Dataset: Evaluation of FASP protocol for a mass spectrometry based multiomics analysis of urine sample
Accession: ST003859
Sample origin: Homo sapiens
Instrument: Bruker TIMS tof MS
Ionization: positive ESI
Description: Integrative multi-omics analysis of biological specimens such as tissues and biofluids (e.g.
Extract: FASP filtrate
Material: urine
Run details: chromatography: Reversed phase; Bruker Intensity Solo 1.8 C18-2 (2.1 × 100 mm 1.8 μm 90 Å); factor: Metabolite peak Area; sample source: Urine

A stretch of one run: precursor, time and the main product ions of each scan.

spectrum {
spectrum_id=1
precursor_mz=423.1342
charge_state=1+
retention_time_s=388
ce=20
#M/Z,Int.
43.017,100
45.033,79
178.165,65
288.069,63
247.123,56
235.104,54
119.046,48
163.037,48
248.077,48
155.093,47
247.142,47
305.092,45
129.071,42
231.051,42
}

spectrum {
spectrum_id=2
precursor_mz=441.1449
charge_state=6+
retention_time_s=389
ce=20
#M/Z,Int.
288.069,100
247.106,46
110.070,21
84.044,20
130.049,20
136.072,16
71.084,14
261.089,13
290.075,13
265.101,13
423.140,11
287.086,11
213.122,10
130.066,10
}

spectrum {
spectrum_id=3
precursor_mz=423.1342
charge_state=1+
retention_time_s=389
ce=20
#M/Z,Int.
120.078,100
43.018,72
114.069,52
167.116,51
41.002,48
69.070,45
283.102,45
136.073,44
82.062,43
151.110,43
69.031,42
213.186,42
91.054,40
147.053,40
}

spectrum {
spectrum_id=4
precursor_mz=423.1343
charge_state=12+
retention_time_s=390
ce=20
#M/Z,Int.
288.068,100
247.137,64
355.108,60
330.178,58
136.074,56
43.054,55
86.095,53
190.045,50
185.113,47
1027.314,46
212.132,45
57.033,43
173.127,43
247.096,43
}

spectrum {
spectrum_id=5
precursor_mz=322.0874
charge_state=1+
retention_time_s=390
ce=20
#M/Z,Int.
55.017,100
188.070,72
115.052,61
173.046,61
45.033,57
246.073,55
71.048,50
160.052,48
43.017,47
177.074,47
135.065,46
151.062,46
46.065,46
230.080,46
}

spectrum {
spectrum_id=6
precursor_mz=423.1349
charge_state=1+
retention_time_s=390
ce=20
#M/Z,Int.
141.017,100
84.044,94
247.093,68
126.052,67
229.091,59
236.138,58
288.062,58
119.084,57
246.111,57
236.112,53
248.126,52
55.053,51
141.067,50
229.049,50
}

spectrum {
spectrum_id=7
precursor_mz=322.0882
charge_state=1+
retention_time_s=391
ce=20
#M/Z,Int.
176.069,100
188.069,79
70.064,68
189.071,66
260.092,65
137.068,61
173.046,58
61.027,52
43.020,51
144.042,51
164.068,51
110.079,49
304.080,48
142.062,48
}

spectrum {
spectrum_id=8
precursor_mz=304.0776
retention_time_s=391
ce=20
#M/Z,Int.
229.071,100
85.027,44
268.059,29
60.080,24
130.064,21
176.067,21
186.051,21
185.046,20
230.074,18
214.046,17
214.082,16
188.067,15
158.059,14
55.054,14
}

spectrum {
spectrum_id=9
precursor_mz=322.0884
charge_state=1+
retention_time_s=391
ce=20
#M/Z,Int.
188.067,100
160.071,82
55.053,74
260.088,70
134.057,63
133.051,59
130.062,58
242.081,58
106.071,54
186.053,53
130.044,52
70.066,51
55.933,50
154.066,50
}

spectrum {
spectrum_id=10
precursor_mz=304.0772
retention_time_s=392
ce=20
#M/Z,Int.
229.070,100
130.063,38
85.027,19
186.054,18
60.080,15
200.069,15
185.048,12
268.055,11
260.090,10
145.050,8
202.084,8
55.053,7
212.067,7
131.050,7
}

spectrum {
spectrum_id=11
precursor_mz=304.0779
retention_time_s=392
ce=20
#M/Z,Int.
229.070,100
186.052,56
85.028,48
55.053,46
130.063,45
158.057,37
60.080,36
200.068,32
57.032,31
157.050,29
185.046,28
171.063,27
214.046,27
115.053,26
}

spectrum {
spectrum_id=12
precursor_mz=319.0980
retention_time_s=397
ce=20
#M/Z,Int.
143.068,100
57.033,67
43.018,50
85.027,31
41.038,17
60.080,15
115.072,12
241.140,11
73.028,10
159.039,8
302.134,8
45.034,8
53.039,8
70.074,8
}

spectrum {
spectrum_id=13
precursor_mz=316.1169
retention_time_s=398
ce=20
#M/Z,Int.
209.041,100
85.027,44
60.080,43
125.021,41
316.116,25
241.138,12
53.039,11
117.057,11
52.031,10
67.053,10
65.038,9
69.068,8
41.039,8
119.081,8
}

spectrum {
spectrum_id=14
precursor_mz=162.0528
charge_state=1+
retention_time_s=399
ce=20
#M/Z,Int.
56.941,100
74.015,100
90.032,85
145.045,76
54.009,73
45.982,22
119.899,22
}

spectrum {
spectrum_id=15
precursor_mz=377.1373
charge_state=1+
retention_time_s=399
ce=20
#M/Z,Int.
377.137,100
202.086,10
213.122,10
203.066,9
137.057,8
168.068,8
148.046,8
40.960,8
107.048,8
259.096,8
58.065,7
53.038,7
159.093,7
201.052,7
}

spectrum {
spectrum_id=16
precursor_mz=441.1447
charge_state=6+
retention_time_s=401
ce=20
#M/Z,Int.
129.064,100
130.048,100
45.033,92
136.074,91
288.068,86
41.037,79
265.116,72
84.043,67
192.063,54
247.105,52
55.053,46
423.131,41
219.108,40
133.083,36
}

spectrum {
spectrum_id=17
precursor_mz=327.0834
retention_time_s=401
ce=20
#M/Z,Int.
85.026,100
60.080,52
182.047,47
127.121,41
70.065,38
134.061,36
45.033,32
53.037,31
55.054,31
152.069,27
121.063,27
57.066,26
46.065,24
43.018,24
}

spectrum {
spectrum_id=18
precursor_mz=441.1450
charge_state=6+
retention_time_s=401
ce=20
#M/Z,Int.
130.047,100
247.105,88
136.074,47
84.045,46
288.068,42
91.053,30
265.116,28
248.088,27
266.118,26
141.019,20
219.112,20
423.135,17
314.100,17
131.042,16
}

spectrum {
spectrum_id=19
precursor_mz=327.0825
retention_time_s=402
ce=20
#M/Z,Int.
152.069,100
134.044,88
134.058,72
45.033,71
165.090,69
85.027,59
182.049,58
208.027,57
55.052,52
119.084,51
60.080,42
184.040,38
122.095,34
70.064,31
}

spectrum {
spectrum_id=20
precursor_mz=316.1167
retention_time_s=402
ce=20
#M/Z,Int.
209.042,100
125.021,49
60.080,37
85.027,26
316.117,25
210.045,16
257.044,16
84.079,14
141.052,12
141.071,11
43.017,11
42.009,9
55.054,9
70.064,8
}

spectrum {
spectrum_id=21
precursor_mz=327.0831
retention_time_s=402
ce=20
#M/Z,Int.
85.028,100
147.078,65
152.069,53
70.064,43
134.044,41
53.037,39
119.083,33
60.081,30
184.039,28
155.089,25
134.059,23
165.091,23
133.049,22
40.516,20
}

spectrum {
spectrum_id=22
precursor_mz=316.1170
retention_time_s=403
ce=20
#M/Z,Int.
209.042,100
85.027,55
60.080,36
125.022,23
316.116,20
109.101,20
140.069,16
45.057,15
132.043,12
43.018,10
156.014,10
258.048,9
135.008,9
53.039,9
}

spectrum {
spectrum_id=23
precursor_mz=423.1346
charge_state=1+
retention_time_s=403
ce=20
#M/Z,Int.
248.127,100
144.078,98
127.038,83
293.112,80
130.048,69
247.093,65
91.052,52
141.015,50
213.100,46
190.047,45
61.010,43
171.112,43
146.057,43
183.078,43
}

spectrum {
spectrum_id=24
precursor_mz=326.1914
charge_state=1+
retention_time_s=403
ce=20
#M/Z,Int.
326.191,100
57.032,48
70.064,42
119.083,38
85.027,37
152.069,36
134.057,34
79.054,31
44.978,26
55.053,25
107.032,22
65.038,22
43.019,22
134.045,21
}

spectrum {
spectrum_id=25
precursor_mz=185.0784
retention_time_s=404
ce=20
#M/Z,Int.
44.049,100
53.038,63
41.039,35
57.068,34
109.026,29
51.023,28
45.033,22
52.031,19
56.050,18
101.058,16
127.040,16
130.062,16
70.064,14
114.089,10
}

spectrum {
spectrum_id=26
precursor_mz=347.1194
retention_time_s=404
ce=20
#M/Z,Int.
347.119,100
60.080,50
43.018,47
43.053,45
311.096,36
287.095,35
319.127,32
81.068,30
241.096,30
143.105,26
183.010,25
72.079,24
46.065,23
97.065,23
}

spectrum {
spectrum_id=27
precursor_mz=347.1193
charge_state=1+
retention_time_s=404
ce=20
#M/Z,Int.
55.018,100
44.049,82
182.078,79
42.033,73
215.082,66
286.107,64
197.074,61
301.115,58
68.013,56
242.101,55
288.155,55
347.120,55
138.055,54
284.086,53
}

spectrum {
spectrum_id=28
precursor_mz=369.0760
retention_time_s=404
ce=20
#M/Z,Int.
177.052,100
193.047,84
45.033,69
117.031,57
145.027,28
194.080,21
194.048,17
89.058,12
43.018,12
165.053,12
149.058,10
41.038,8
132.042,8
184.058,8
}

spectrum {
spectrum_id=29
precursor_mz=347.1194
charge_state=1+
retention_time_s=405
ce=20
#M/Z,Int.
347.119,100
287.103,45
268.092,42
213.099,41
41.039,41
166.047,34
57.070,31
187.103,31
269.091,29
86.096,28
185.068,27
130.066,26
286.105,24
329.109,24
}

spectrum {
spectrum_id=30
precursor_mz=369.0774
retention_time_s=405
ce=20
#M/Z,Int.
193.047,100
177.052,63
145.027,31
117.032,19
45.034,19
194.079,16
43.017,12
149.058,12
192.100,12
147.042,12
146.030,11
178.057,11
67.055,10
118.038,9
}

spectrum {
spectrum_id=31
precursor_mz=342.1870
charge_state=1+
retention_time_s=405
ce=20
#M/Z,Int.
342.188,100
306.045,55
163.075,38
141.017,35
145.064,33
167.117,32
195.038,29
60.081,29
246.040,29
166.119,28
135.079,26
43.018,26
294.046,25
45.032,25
}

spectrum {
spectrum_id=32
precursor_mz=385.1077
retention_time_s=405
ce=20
#M/Z,Int.
131.047,100
209.079,96
175.146,83
149.056,76
133.101,54
211.140,37
103.051,35
71.014,33
208.063,30
191.069,28
123.042,27
45.033,27
44.014,24
132.048,22
}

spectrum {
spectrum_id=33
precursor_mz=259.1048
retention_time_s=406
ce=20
#M/Z,Int.
85.027,100
57.033,81
60.081,57
41.038,40
70.064,37
55.017,34
69.069,33
199.092,32
61.028,29
42.033,25
65.038,25
138.084,24
188.078,24
144.097,22
}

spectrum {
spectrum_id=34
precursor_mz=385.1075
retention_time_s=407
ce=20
#M/Z,Int.
209.078,100
123.041,96
175.145,93
131.047,92
133.100,72
149.059,57
119.083,55
191.068,47
43.018,34
147.043,33
45.032,32
163.073,28
148.075,26
135.115,24
}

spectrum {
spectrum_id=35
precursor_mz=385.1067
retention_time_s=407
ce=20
#M/Z,Int.
209.077,100
149.058,73
175.146,62
123.043,51
103.053,42
119.084,35
43.017,30
208.093,25
45.033,24
210.076,23
131.048,23
193.157,19
210.114,16
216.536,16
}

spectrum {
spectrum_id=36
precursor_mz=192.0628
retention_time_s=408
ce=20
#M/Z,Int.
146.059,100
147.062,21
91.051,19
84.080,19
117.056,14
43.017,11
58.993,11
165.106,11
53.001,11
65.038,11
52.030,11
40.970,10
135.043,9
69.031,9
}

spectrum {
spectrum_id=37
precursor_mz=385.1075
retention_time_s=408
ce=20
#M/Z,Int.
175.145,100
133.100,99
209.079,85
131.047,71
149.058,53
45.033,42
43.017,35
193.157,33
119.087,32
209.124,26
57.033,26
71.012,23
150.063,22
103.038,20
}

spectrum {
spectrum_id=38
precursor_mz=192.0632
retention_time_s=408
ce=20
#M/Z,Int.
146.058,100
91.051,24
117.054,22
131.047,14
65.038,14
105.079,12
120.043,11
84.077,10
118.065,10
149.097,10
103.051,9
44.050,9
117.031,9
51.023,9
}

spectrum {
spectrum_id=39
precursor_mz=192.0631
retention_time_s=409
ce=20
#M/Z,Int.
146.058,100
91.052,30
65.038,25
147.061,25
125.021,11
43.016,10
69.034,10
42.999,10
67.055,9
75.026,9
133.051,9
53.038,9
130.039,8
68.997,8
}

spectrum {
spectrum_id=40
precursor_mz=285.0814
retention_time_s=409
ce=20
#M/Z,Int.
285.081,100
157.095,98
197.066,90
43.017,81
55.053,78
240.153,70
44.049,68
55.018,65
44.022,63
111.079,59
123.077,57
135.095,57
159.117,56
144.081,55
}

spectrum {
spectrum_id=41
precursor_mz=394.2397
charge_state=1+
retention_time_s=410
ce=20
#M/Z,Int.
263.146,100
56.049,86
110.069,70
167.105,57
235.153,55
236.157,54
219.095,54
44.050,51
220.095,50
55.018,46
69.069,46
210.107,46
282.158,45
316.093,45
}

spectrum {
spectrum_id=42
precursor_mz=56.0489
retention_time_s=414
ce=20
#M/Z,Int.
42.007,100
}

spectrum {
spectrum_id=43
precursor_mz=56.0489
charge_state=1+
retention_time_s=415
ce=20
#M/Z,Int.
56.047,100
42.209,22
47.437,22
}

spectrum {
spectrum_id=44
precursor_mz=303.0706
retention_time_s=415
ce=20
#M/Z,Int.
43.017,100
60.079,59
43.054,53
172.040,44
55.054,42
40.961,40
45.032,36
257.092,33
58.993,29
101.040,28
215.087,26
244.059,25
81.068,24
44.049,22
}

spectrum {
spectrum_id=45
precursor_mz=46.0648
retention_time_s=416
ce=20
#M/Z,Int.
42.504,100
42.602,100
}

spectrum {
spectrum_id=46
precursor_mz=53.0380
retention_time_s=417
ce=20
#M/Z,Int.
50.021,100
}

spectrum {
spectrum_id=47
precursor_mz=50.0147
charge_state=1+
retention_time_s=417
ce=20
#M/Z,Int.
50.014,100
41.777,1
42.373,1
43.135,1
48.331,1
}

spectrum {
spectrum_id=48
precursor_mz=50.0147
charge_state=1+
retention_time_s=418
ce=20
#M/Z,Int.
50.014,100
48.120,2
}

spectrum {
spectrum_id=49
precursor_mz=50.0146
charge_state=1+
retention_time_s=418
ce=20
#M/Z,Int.
50.015,100
43.990,3
42.009,1
}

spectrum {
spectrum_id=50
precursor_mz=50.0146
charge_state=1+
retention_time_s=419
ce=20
#M/Z,Int.
50.014,100
41.002,3
43.005,1
43.991,1
}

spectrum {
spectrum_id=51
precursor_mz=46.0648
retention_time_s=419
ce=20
#M/Z,Int.
42.109,100
}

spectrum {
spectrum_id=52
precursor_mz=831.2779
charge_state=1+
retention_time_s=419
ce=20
#M/Z,Int.
567.170,100
259.071,46
568.172,34
377.115,22
344.122,21
260.074,14
462.162,9
200.034,9
777.462,9
556.224,6
318.109,6
345.133,5
277.080,5
488.180,5
}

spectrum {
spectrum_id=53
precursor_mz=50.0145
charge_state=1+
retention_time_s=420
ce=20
#M/Z,Int.
50.014,100
43.989,2
44.997,1
}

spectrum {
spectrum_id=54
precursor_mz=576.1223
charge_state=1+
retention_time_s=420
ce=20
#M/Z,Int.
397.064,100
174.021,86
223.095,78
287.097,44
218.010,37
131.048,26
415.079,22
180.064,20
311.119,20
163.074,19
105.032,14
416.081,14
398.070,12
236.021,11
}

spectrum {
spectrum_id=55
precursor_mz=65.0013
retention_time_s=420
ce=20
#M/Z,Int.
53.003,100
43.989,34
}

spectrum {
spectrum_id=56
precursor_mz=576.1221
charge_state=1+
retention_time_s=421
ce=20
#M/Z,Int.
397.066,100
174.020,71
223.094,66
163.072,31
218.010,28
105.032,22
415.077,20
180.065,15
287.095,14
131.046,13
175.025,13
398.068,12
205.083,8
309.088,6
}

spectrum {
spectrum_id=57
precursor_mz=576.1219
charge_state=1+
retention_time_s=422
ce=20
#M/Z,Int.
397.065,100
174.021,95
223.094,69
218.010,37
415.076,32
180.063,23
163.074,20
416.078,17
219.013,17
105.033,16
398.071,15
175.024,10
131.048,10
287.100,8
}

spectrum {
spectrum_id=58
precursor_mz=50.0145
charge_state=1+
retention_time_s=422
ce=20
#M/Z,Int.
50.014,100
43.053,2
41.002,1
43.991,1
}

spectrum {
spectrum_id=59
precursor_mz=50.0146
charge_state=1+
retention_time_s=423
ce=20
#M/Z,Int.
50.015,100
41.004,2
43.988,1
}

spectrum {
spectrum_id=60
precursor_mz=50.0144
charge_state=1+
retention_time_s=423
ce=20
#M/Z,Int.
50.015,100
45.217,1
}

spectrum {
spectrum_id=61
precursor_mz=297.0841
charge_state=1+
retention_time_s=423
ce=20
#M/Z,Int.
297.086,100
164.105,28
84.079,24
269.147,24
138.051,22
227.135,17
109.067,16
60.081,16
45.034,15
205.097,15
72.080,15
44.048,14
85.027,13
130.085,13
}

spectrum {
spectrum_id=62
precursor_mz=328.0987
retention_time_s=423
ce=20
#M/Z,Int.
152.068,100
85.028,59
154.085,56
44.049,55
43.017,49
45.033,37
57.033,35
60.080,24
169.096,23
73.028,22
110.058,19
55.053,15
109.063,15
95.085,15
}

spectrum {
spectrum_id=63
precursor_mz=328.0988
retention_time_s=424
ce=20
#M/Z,Int.
152.069,100
154.085,45
43.018,42
45.033,23
44.050,19
110.058,19
60.080,18
57.033,16
85.028,15
55.017,14
71.012,11
41.039,10
149.093,10
183.111,10
}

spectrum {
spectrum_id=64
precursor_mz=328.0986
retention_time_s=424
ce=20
#M/Z,Int.
152.068,100
43.017,46
57.032,41
154.085,37
45.033,36
44.049,34
60.080,30
85.027,24
169.096,23
73.028,20
134.057,19
55.017,18
130.063,17
107.085,15
}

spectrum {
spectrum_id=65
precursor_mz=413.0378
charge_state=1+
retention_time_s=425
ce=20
#M/Z,Int.
105.032,100
57.032,97
325.058,85
118.063,83
187.977,78
234.069,78
45.032,62
357.048,59
237.120,56
115.053,52
44.048,50
271.150,48
210.996,46
119.065,44
}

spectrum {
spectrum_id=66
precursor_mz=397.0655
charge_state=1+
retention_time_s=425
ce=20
#M/Z,Int.
105.031,100
223.059,96
45.034,91
174.021,91
43.053,79
56.964,70
210.041,62
180.064,58
221.040,56
167.106,53
108.042,45
221.078,44
53.039,43
72.081,41
}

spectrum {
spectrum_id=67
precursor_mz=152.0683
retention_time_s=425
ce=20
#M/Z,Int.
41.040,100
146.782,20
46.110,18
51.664,18
62.188,18
62.503,18
65.099,18
73.374,18
74.803,18
79.247,18
85.110,18
95.425,18
109.730,18
143.358,18
}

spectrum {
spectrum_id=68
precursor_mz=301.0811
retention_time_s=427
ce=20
#M/Z,Int.
170.024,100
138.054,39
213.065,36
55.053,25
41.038,24
259.071,18
44.049,16
67.053,16
84.043,14
257.075,14
56.049,14
242.045,13
168.044,13
43.017,12
}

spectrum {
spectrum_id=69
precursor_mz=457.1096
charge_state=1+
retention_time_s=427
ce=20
#M/Z,Int.
457.106,100
263.127,70
211.071,69
120.079,64
281.085,60
280.188,56
283.037,56
127.038,55
43.056,54
282.082,52
301.131,47
293.061,46
105.033,45
174.021,45
}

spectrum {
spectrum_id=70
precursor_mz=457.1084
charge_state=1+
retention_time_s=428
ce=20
#M/Z,Int.
457.110,100
45.032,99
43.054,84
280.186,75
281.079,70
277.150,59
263.179,59
263.090,55
283.035,48
55.053,48
243.060,47
116.069,46
201.055,42
147.039,41
}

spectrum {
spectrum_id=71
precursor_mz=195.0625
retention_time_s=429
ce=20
#M/Z,Int.
43.017,100
85.026,81
42.009,80
41.038,71
91.055,66
53.038,64
69.044,62
45.035,59
135.042,57
104.048,56
95.086,53
133.051,49
86.094,42
152.068,40
}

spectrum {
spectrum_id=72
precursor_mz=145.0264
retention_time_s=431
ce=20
#M/Z,Int.
62.014,100
63.024,76
50.014,68
53.037,54
89.039,43
53.839,25
42.672,12
56.596,12
58.600,12
69.014,12
90.527,12
94.063,12
114.093,12
125.016,12
}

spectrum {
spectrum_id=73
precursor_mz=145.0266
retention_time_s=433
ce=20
#M/Z,Int.
63.022,100
62.014,84
61.006,38
117.031,28
43.017,26
75.575,7
40.200,6
42.314,6
47.454,6
77.624,6
80.359,6
82.244,6
88.835,6
111.409,6
}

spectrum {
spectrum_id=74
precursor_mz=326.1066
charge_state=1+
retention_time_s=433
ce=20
#M/Z,Int.
326.105,100
134.058,47
45.032,43
59.048,38
55.017,34
212.054,34
123.050,31
174.081,31
261.058,31
80.941,30
44.049,29
118.057,28
62.058,28
85.028,28
}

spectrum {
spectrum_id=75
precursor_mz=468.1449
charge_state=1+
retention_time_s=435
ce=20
#M/Z,Int.
203.068,100
143.047,17
292.115,13
291.119,6
42.040,6
123.052,6
45.039,6
148.082,6
204.073,6
171.040,5
196.071,5
206.949,5
161.055,5
166.081,5
}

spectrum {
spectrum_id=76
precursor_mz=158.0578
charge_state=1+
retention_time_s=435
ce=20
#M/Z,Int.
127.054,100
41.042,92
52.981,23
66.982,23
112.950,23
}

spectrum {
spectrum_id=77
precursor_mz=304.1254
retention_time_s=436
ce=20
#M/Z,Int.
130.064,100
131.067,9
147.075,9
158.058,8
85.027,4
175.085,4
129.064,3
103.053,3
60.080,2
213.100,2
241.096,2
}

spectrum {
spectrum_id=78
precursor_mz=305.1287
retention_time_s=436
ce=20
#M/Z,Int.
130.063,100
131.067,14
84.043,10
147.074,10
85.028,9
158.058,8
60.080,6
129.064,5
175.084,5
55.054,4
53.038,3
56.049,3
41.038,3
83.059,2
}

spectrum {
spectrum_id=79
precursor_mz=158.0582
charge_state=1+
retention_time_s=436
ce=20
#M/Z,Int.
42.012,100
65.959,31
104.114,31
106.939,31
}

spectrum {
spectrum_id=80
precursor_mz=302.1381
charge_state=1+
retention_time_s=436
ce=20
#M/Z,Int.
130.063,100
147.074,8
84.043,7
175.083,5
55.054,5
85.028,4
56.048,4
241.094,4
60.081,4
128.047,3
158.058,3
129.064,3
103.052,3
41.038,3
}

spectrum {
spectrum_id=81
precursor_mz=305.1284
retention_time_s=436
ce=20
#M/Z,Int.
130.063,100
85.028,26
131.067,15
84.043,13
60.080,12
147.074,12
55.054,9
158.059,8
175.085,5
129.064,5
103.052,5
56.049,4
83.060,4
241.094,3
}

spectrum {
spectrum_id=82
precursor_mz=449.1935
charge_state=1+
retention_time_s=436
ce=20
#M/Z,Int.
273.164,100
449.195,86
274.167,23
236.067,6
388.179,5
175.109,4
285.079,4
433.098,4
95.087,4
276.125,4
192.142,4
201.083,4
83.049,4
56.057,4
}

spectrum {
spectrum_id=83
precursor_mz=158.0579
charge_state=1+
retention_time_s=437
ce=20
#M/Z,Int.
115.050,100
56.942,70
64.029,68
40.924,19
84.081,19
90.001,19
97.003,19
121.128,19
128.057,19
151.858,19
}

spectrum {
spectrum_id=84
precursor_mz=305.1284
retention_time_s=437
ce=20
#M/Z,Int.
130.063,100
85.028,27
60.080,14
131.067,13
55.054,13
147.075,11
84.043,10
158.058,7
175.084,6
129.064,5
56.049,4
43.017,4
128.048,4
41.038,3
}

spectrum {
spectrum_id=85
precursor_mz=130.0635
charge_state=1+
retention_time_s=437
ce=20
#M/Z,Int.
56.048,100
84.044,84
130.062,52
51.022,46
50.014,42
53.038,31
81.029,20
65.957,5
84.957,5
89.927,5
113.972,5
121.073,5
123.994,5
}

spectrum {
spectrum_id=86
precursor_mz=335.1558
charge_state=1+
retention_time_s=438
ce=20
#M/Z,Int.
335.155,100
43.018,84
276.082,81
209.044,69
85.027,68
192.064,58
71.012,56
60.079,55
258.182,53
79.017,51
163.147,50
157.103,48
274.165,48
58.037,47
}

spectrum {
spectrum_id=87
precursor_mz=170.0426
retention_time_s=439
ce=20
#M/Z,Int.
68.049,100
105.044,69
67.053,65
70.993,63
57.990,13
79.934,13
136.928,13
164.132,13
}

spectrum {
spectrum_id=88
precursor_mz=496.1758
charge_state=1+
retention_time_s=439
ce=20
#M/Z,Int.
203.067,100
175.073,24
204.070,19
301.137,19
320.147,17
302.145,11
123.042,10
137.060,10
496.175,9
319.163,9
283.128,9
171.041,9
160.051,8
151.038,8
}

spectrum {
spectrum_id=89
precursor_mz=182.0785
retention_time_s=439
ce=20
#M/Z,Int.
53.037,100
67.053,90
107.048,81
41.039,75
77.038,64
47.022,54
51.022,48
68.049,46
79.052,46
52.024,43
55.056,41
95.047,39
153.102,27
42.041,25
}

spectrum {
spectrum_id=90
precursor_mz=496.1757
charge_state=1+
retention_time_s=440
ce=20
#M/Z,Int.
203.068,100
143.048,16
204.072,13
320.145,13
496.174,10
321.149,9
283.127,7
115.052,5
129.062,5
137.059,5
241.081,5
275.108,5
188.048,5
100.110,5
}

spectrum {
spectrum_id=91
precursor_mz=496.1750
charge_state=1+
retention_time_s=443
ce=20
#M/Z,Int.
203.068,100
496.178,15
320.148,10
177.051,8
171.040,7
175.074,6
379.094,6
252.084,6
204.072,4
283.123,4
146.091,4
195.058,4
276.068,4
245.076,4
}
